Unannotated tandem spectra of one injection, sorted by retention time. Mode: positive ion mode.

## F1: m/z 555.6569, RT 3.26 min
strong (>30%): 133.0858 144.0774 166.0900 177.1122 188.1029 221.1377
medium (5-30%): 89.0606 196.0865 233.0707 277.0947

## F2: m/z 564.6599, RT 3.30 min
strong (>30%): 89.0597 133.0857 144.0774 166.0911 177.1122 221.1390
medium (5-30%): 174.0725 188.1048 210.1162 283.1769

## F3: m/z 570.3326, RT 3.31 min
strong (>30%): 133.0859 144.0774 166.0900 177.1120 188.1029
medium (5-30%): 210.1166 221.1388 232.1296 251.0768 277.0990

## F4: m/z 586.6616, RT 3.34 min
strong (>30%): 586.6593
medium (5-30%): 133.0855 144.0773 166.0907 177.1116 188.1025 221.1384 584.6571 584.9871
weak (<5%): 232.1296

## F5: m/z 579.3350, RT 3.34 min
strong (>30%): 133.0860 177.1121
medium (5-30%): 89.0609 131.0699 144.0771 166.0892 188.1029 199.0925 221.1375 283.1754

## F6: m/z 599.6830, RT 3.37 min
strong (>30%): 89.0591 133.0858 144.0779 166.0903 177.1121 188.1032
medium (5-30%): 210.1152 221.1375 232.1308 283.1767

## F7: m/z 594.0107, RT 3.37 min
strong (>30%): 133.0855 144.0780 177.1137
medium (5-30%): 89.0611 166.0910 188.1039 221.1391 283.1767 300.1816 569.3106

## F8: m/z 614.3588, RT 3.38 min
strong (>30%): 133.0854 144.0780 166.0892 177.1116 188.1056 221.1394
medium (5-30%): 89.0580 210.1157 232.1281 254.1409

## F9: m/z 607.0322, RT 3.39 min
strong (>30%): 133.0851 177.1134 221.1395
medium (5-30%): 89.0610 144.0774 166.0909 188.1036 199.0965 210.1162 283.1759

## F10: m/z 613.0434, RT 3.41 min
strong (>30%): 133.0859 177.1131
medium (5-30%): 89.0596 144.0776 166.0902 175.0981 188.1046 210.1181 221.1402 283.1785

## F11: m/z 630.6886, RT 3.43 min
strong (>30%): 133.0872 144.0765 177.1129 630.6877
medium (5-30%): 166.0905 188.1046 199.0960 221.1399 628.6796 629.0206

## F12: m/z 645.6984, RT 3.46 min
strong (>30%): 177.1112 645.6964
medium (5-30%): 133.0858 144.0764 166.0915 188.1035 221.1391 643.3592 643.6947 644.0196

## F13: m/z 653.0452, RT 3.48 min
strong (>30%): 133.0860 177.1132 221.1401
medium (5-30%): 89.0611 144.0772 166.0877 174.0741 188.1004 265.1648 283.1734

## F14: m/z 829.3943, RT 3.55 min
strong (>30%): 250.1557
medium (5-30%): 146.0588 251.1587 310.1920 338.1888 356.1995 723.3428 829.3967
weak (<5%): 293.1280 474.1921

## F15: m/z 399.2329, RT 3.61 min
strong (>30%): 107.0511 168.1015
medium (5-30%): 108.0817 115.9631 133.9699 150.0900 169.1048 233.1735 274.1445 332.9464

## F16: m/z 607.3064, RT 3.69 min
strong (>30%): 321.1578 322.1662 446.2458 447.2498 448.2561 480.1299 571.3252 572.3292
medium (5-30%): 315.0513 323.1765

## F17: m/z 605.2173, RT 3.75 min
strong (>30%): 315.0483 480.1313 481.1356
medium (5-30%): 166.0874 178.0812 180.1034 316.0536 341.0701 404.1907 482.1356

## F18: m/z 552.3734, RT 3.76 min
strong (>30%): 300.1833 301.1915 426.2762 427.2791
medium (5-30%): 299.1764 302.1955 425.2682 428.2827

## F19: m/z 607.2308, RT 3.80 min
strong (>30%): 315.0506
medium (5-30%): 168.1027 293.1870 316.0528 464.2191 465.2277
weak (<5%): 180.1049 448.2543 466.2278 480.1325

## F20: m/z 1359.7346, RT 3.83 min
strong (>30%): 235.1344 437.3061 455.3157 481.2966
medium (5-30%): 203.1807 391.2993 419.2976 435.2913 438.3107 453.3014

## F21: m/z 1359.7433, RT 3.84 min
strong (>30%): 235.1334 391.3000 437.3058 438.3098 453.3002 455.3159 481.2963
medium (5-30%): 187.1491 201.1637 203.1795

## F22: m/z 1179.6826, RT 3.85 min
strong (>30%): 187.1484 201.1624 391.3033 409.3100 435.2874 437.3046 438.3063 453.3004 455.3159 481.2964

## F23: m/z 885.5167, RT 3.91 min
strong (>30%): 885.5121
medium (5-30%): 136.0793 343.1617 344.1691 415.1651 468.2477 593.3344 594.3485 760.4286 883.4770

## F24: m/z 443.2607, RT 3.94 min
strong (>30%): 163.0745 168.0978 180.1068 221.1349 275.1745 287.1425 289.1531 299.1829 343.1645 344.1612

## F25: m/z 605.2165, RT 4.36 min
strong (>30%): 480.1297
medium (5-30%): 315.0511 406.0875 479.1234 481.1346 482.1327 605.2098

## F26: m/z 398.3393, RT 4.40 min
strong (>30%): 398.3418
weak (<5%): 98.0978

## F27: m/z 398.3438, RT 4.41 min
strong (>30%): 398.3420
weak (<5%): 98.0972

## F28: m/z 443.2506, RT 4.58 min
strong (>30%): 137.0702 203.1075 270.1137 287.1385 319.1949
medium (5-30%): 107.0854 165.0896 288.1241 357.2070 426.2269

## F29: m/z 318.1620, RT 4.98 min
strong (>30%): 180.1026 224.0601 242.0692
medium (5-30%): 138.0914 162.0945 181.1058 200.0545 206.0496 225.0660 240.0548

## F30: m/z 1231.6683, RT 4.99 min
strong (>30%): 510.2268 635.3144 636.3136 1231.6671
medium (5-30%): 155.0707 349.1480 367.1559 456.2186 511.2323 637.3151

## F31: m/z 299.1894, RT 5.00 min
strong (>30%): 108.0781 180.1019
medium (5-30%): 120.0836 121.0897 136.1097 138.0915 168.1008 181.1054
weak (<5%): 233.1713 283.2371

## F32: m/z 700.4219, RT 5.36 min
strong (>30%): 308.1262
medium (5-30%): 286.1413 309.1274 413.2202 413.2672 415.2789 563.2643
weak (<5%): 700.4313

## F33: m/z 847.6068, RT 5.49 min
strong (>30%): 413.2660 457.3319
medium (5-30%): 410.1906 413.2141 414.2708 415.2776 455.3168 458.3376 459.3269
weak (<5%): 409.1794

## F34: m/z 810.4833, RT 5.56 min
strong (>30%): 196.0966 354.1199 810.4772
medium (5-30%): 178.0853 191.1817 203.1748 205.1925 355.1240 372.1298 373.1365

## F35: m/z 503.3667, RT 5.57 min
strong (>30%): 503.3704
medium (5-30%): 427.2129 445.2247 446.2304 501.3649
weak (<5%): 105.0706 175.1491 180.0988 213.1622 484.2036

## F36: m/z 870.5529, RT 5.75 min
strong (>30%): 285.2425 426.2620
medium (5-30%): 254.2489 286.2467 365.2082 408.2493 427.2660
weak (<5%): 216.0634

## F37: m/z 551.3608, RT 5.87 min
strong (>30%): 136.1122 180.1021 259.1806
medium (5-30%): 181.1051 260.1821 301.1898 426.2755
weak (<5%): 124.0774 137.1156

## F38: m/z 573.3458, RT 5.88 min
strong (>30%): 202.0842 315.1689
medium (5-30%): 146.0576 148.0719 161.1326 203.0920 281.1616 316.1682 327.1685 573.3400

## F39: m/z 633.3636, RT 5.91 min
strong (>30%): 633.3613
medium (5-30%): 105.0717 130.0863 131.0893 144.1010 145.1032 148.0998 153.0439 161.1342 274.1141

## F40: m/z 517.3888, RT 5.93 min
strong (>30%): 517.3843
medium (5-30%): 264.2697 487.3735 488.3849 515.3740
weak (<5%): 141.0640 252.2669 282.2851 449.2610 499.3658

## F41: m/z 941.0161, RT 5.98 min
strong (>30%): 187.1078
medium (5-30%): 129.1035 187.0809 188.1130 209.0940
weak (<5%): 242.1849 300.1491 499.2860

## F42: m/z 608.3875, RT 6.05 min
strong (>30%): 286.1508 357.2794 431.2482 449.2581
medium (5-30%): 171.1254 273.1401 335.1259 358.2843 450.2576 467.2671

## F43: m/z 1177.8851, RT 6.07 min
strong (>30%): 357.2791
medium (5-30%): 339.2686 358.2826 375.2897 785.5917 786.5942
weak (<5%): 376.2934

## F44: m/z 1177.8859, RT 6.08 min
strong (>30%): 357.2793
medium (5-30%): 339.2686 358.2825 375.2901 785.5912
weak (<5%): 786.5948

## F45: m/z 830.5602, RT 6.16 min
strong (>30%): 299.2584 440.2798
medium (5-30%): 155.0141 155.0671 268.2611 300.2607 379.2240 395.2785 422.2661 441.2820

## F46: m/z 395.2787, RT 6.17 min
strong (>30%): 395.2759
medium (5-30%): 85.0300 95.0187 95.0819 123.1158 133.1034 209.0757 233.1888 373.2271 393.2570

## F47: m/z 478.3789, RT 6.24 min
strong (>30%): 104.1063 165.0916 478.3722
medium (5-30%): 132.1009 145.0990 149.0982 151.0759 189.1251 199.1526 205.1202

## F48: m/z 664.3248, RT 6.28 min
strong (>30%): 285.1846 331.1906 334.1415
medium (5-30%): 286.1896 303.1962 332.1957 333.2058 335.1453 337.2351 353.1736

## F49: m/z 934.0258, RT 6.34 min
strong (>30%): 187.1089 371.1384 456.2264 484.2233 597.3071
medium (5-30%): 171.1135 274.0849 299.2582 485.2271 598.3102

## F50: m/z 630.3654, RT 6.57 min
strong (>30%): 155.0105 162.0766
medium (5-30%): 98.9834 144.0672 157.0101 162.0354 173.0214 229.0462 384.1417 565.2660

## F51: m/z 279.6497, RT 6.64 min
strong (>30%): 104.1077 125.0002 184.0742 190.9622 198.9657 216.9815
medium (5-30%): 118.9202 136.9310 172.9520 228.9751

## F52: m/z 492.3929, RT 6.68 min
strong (>30%): 104.1080 492.3876
medium (5-30%): 132.1031 147.1125 155.0109 165.0896 178.0478 179.0650 196.0585 490.3540

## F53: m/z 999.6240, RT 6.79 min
strong (>30%): 187.1493 191.1789 201.1635 203.1789 235.1322 391.2992 419.2990 437.3047 453.3013 481.2956

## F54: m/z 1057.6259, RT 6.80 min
strong (>30%): 1057.6222
medium (5-30%): 339.2838 541.3302
weak (<5%): 109.0318 173.0829 299.1064 455.3217 621.2999 637.2697 643.2806

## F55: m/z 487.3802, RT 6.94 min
strong (>30%): 487.3759
medium (5-30%): 165.0936 178.0481 184.0726 196.0570 313.2750
weak (<5%): 275.1528 321.1007 344.3047 356.2901

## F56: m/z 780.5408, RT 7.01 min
strong (>30%): 313.2738 454.2939
medium (5-30%): 309.2383 314.2786 349.2369 393.2359 436.2816 449.1996 455.3016 495.3520

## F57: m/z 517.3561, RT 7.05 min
strong (>30%): 104.1075 313.2721 459.2486 517.3513
medium (5-30%): 146.9803 156.1354 184.0742 314.2782 460.2506 515.3641

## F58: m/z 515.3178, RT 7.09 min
strong (>30%): 104.1077 313.2746 459.2495
medium (5-30%): 137.0441 146.9818 184.0707 478.3287 513.3552
weak (<5%): 86.0954 240.1005

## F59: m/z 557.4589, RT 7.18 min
strong (>30%): 557.4580
medium (5-30%): 109.1000 135.1173 161.1326 175.1480 201.1646 299.2391 317.2411 521.4409 539.4325

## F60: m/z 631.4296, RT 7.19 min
strong (>30%): 335.1892 353.2019
medium (5-30%): 317.1789 336.1949 354.2054
weak (<5%): 318.1837 337.2050 442.3669

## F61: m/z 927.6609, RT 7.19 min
strong (>30%): 335.1888 353.2008 453.2932 595.4046
medium (5-30%): 317.1790 336.1970 354.2032 371.2111 496.3398 596.4083

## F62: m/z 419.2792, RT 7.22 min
strong (>30%): 335.1907 419.2752
medium (5-30%): 121.1001 165.0970 213.1673 317.1791 333.1649 353.2004 384.3283 417.2534

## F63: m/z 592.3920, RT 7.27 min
strong (>30%): 217.1303 592.3911
medium (5-30%): 157.0973 158.0825 182.0920 199.1189 200.1041 218.1342 261.0986 320.1378

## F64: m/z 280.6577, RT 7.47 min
strong (>30%): 104.1072 184.0733 190.9637 216.9814
medium (5-30%): 112.9927 125.0009 136.9317 154.9415 172.9530 198.9681

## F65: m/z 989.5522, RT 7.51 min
strong (>30%): 419.2769 593.2615
medium (5-30%): 420.2816 522.3602 594.2667 595.2652
weak (<5%): 308.1261

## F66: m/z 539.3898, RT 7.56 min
strong (>30%): 144.0800 379.3116
medium (5-30%): 145.0825 145.1040 236.2377 248.2339 350.2896 380.3159 408.3081 537.3391

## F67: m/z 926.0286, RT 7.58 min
strong (>30%): 371.1393 484.2245 597.3056 668.3456
medium (5-30%): 343.1398 372.1393 456.2282 485.2230 598.3202 739.3820

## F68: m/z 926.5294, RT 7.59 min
strong (>30%): 371.1393 484.2232 597.3092 668.3434
medium (5-30%): 171.1135 274.0859 343.1469 456.2284 485.2245 739.3793

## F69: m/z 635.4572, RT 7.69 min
strong (>30%): 337.2050 355.2153
medium (5-30%): 243.0912 319.1968 321.2432 338.2132 339.1816 356.2165 373.2253
weak (<5%): 355.1553

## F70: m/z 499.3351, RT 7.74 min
strong (>30%): 159.1064 181.0859 327.2917 328.2996 450.2545 469.2778 496.4317 497.3446 497.4120
medium (5-30%): 155.0100

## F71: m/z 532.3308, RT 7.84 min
strong (>30%): 354.2423 372.2544
medium (5-30%): 166.0487 242.1199 260.1287 355.2491 373.2583
weak (<5%): 135.1161 219.2118 374.2597

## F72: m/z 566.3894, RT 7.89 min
strong (>30%): 165.0914
medium (5-30%): 166.0952 205.1227 427.3580
weak (<5%): 428.3590

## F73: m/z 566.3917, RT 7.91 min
strong (>30%): 165.0912
medium (5-30%): 166.0949 205.1239 427.3580

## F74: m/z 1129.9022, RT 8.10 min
strong (>30%): 359.2948
medium (5-30%): 341.2842 360.2979
weak (<5%): 323.2739

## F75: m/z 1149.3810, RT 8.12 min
strong (>30%): 359.2949 399.2870 755.5289
medium (5-30%): 341.2842 357.2764 360.2997 400.2903 756.5312 773.5402 774.5396

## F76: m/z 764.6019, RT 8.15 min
strong (>30%): 359.2957 399.2876
medium (5-30%): 195.1382 209.1571 223.1707 245.2267 341.2840 360.3004 381.2758 400.2905

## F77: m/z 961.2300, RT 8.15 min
strong (>30%): 359.2950 360.2995 399.2884 755.5236 756.5333
medium (5-30%): 341.2819 431.3185 433.2625 515.3218 773.5450

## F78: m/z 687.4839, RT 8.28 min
strong (>30%): 319.2251 391.2465
medium (5-30%): 320.2292 392.2488
weak (<5%): 331.2243 353.1633 393.2509

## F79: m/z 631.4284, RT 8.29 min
strong (>30%): 335.1888 353.2007
medium (5-30%): 235.1031 253.1107 269.1095 271.1201 319.2250 336.1938 354.2034 371.2120

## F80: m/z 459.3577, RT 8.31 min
strong (>30%): 165.0914
medium (5-30%): 137.0464 137.0989 149.0935 166.0930 205.1285 356.3320 415.3825 457.3337
weak (<5%): 148.1105

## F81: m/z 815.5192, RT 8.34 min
strong (>30%): 815.5120
medium (5-30%): 552.5353
weak (<5%): 123.1184 155.0630 319.2238 327.3004 397.2744 444.3171 471.3482 553.5352

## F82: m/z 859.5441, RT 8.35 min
strong (>30%): 859.5386
weak (<5%): 221.1519 292.2385 347.1576 357.2458 358.2358 391.2542 438.7841 471.3492 547.2458

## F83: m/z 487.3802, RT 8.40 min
strong (>30%): 250.0712 487.3749
medium (5-30%): 232.0617 251.0764
weak (<5%): 146.0238 164.0351 208.0995 233.0658 343.3105 485.3584

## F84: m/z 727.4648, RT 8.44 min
strong (>30%): 727.4604
weak (<5%): 351.2480 355.1974 357.2452 357.2823 361.2770 369.1671 389.2287 449.2666 701.5049

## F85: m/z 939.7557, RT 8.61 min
strong (>30%): 357.2318 639.4869 640.4899
medium (5-30%): 339.2215 358.2358 375.2425 641.4930

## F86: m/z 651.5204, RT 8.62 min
strong (>30%): 351.2511
medium (5-30%): 323.2562 352.2542

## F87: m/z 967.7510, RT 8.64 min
strong (>30%): 357.2318 639.4865 667.4823 668.4861
medium (5-30%): 339.2205 358.2368 375.2431 640.4907 669.4871

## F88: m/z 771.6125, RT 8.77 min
strong (>30%): 457.3304
medium (5-30%): 455.3069 456.3187 458.3315
weak (<5%): 337.2727

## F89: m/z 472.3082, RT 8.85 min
strong (>30%): 178.0512 196.0603
medium (5-30%): 134.0596 160.0389 197.0653 316.3024 354.2415 372.2550 472.3075
weak (<5%): 153.0402

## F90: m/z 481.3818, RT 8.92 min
strong (>30%): 144.0811
medium (5-30%): 145.0841 156.0797 165.0910 174.0905 203.1200 204.1215 321.2769 350.3066

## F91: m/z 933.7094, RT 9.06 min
strong (>30%): 635.4550 636.4586
medium (5-30%): 337.2043 355.2153 356.2196 373.2256 637.4614

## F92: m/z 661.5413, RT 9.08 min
strong (>30%): 321.2397
medium (5-30%): 322.2433 363.2868

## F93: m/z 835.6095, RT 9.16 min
strong (>30%): 373.2348 485.3601
medium (5-30%): 374.2362 484.3509 486.3626

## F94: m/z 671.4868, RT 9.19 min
strong (>30%): 373.2348
medium (5-30%): 321.2387 374.2372
weak (<5%): 322.2426

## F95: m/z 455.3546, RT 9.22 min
strong (>30%): 455.3495
medium (5-30%): 121.1009 135.1158 175.1470 177.1677 187.1502 189.1646 201.1656 235.1712 437.3433

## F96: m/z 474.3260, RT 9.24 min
strong (>30%): 178.0500 196.0605
medium (5-30%): 134.0597 153.0416 160.0397 179.0537 197.0648
weak (<5%): 132.0455

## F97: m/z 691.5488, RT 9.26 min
strong (>30%): 377.2676
medium (5-30%): 337.2683 377.2100 378.2716
weak (<5%): 317.2444 689.4157

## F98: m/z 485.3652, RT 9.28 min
strong (>30%): 485.3603
medium (5-30%): 321.2762 322.2796
weak (<5%): 187.0719 316.3036 342.3071 483.3427

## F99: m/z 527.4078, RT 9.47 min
strong (>30%): 189.1215 198.1273 358.2639 377.2346
medium (5-30%): 98.9756 116.9862 335.2266 358.7643 359.2670 378.2370

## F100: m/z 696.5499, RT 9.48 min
strong (>30%): 358.2624 358.7640 361.2702
medium (5-30%): 189.1214 198.1275 359.2661 362.2740 377.2356

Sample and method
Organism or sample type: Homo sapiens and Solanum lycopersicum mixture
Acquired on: maXis
Material: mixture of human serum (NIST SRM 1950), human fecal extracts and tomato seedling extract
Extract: 70/30 methanol/water, SPE Oasis HLB
Serum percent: 0
Data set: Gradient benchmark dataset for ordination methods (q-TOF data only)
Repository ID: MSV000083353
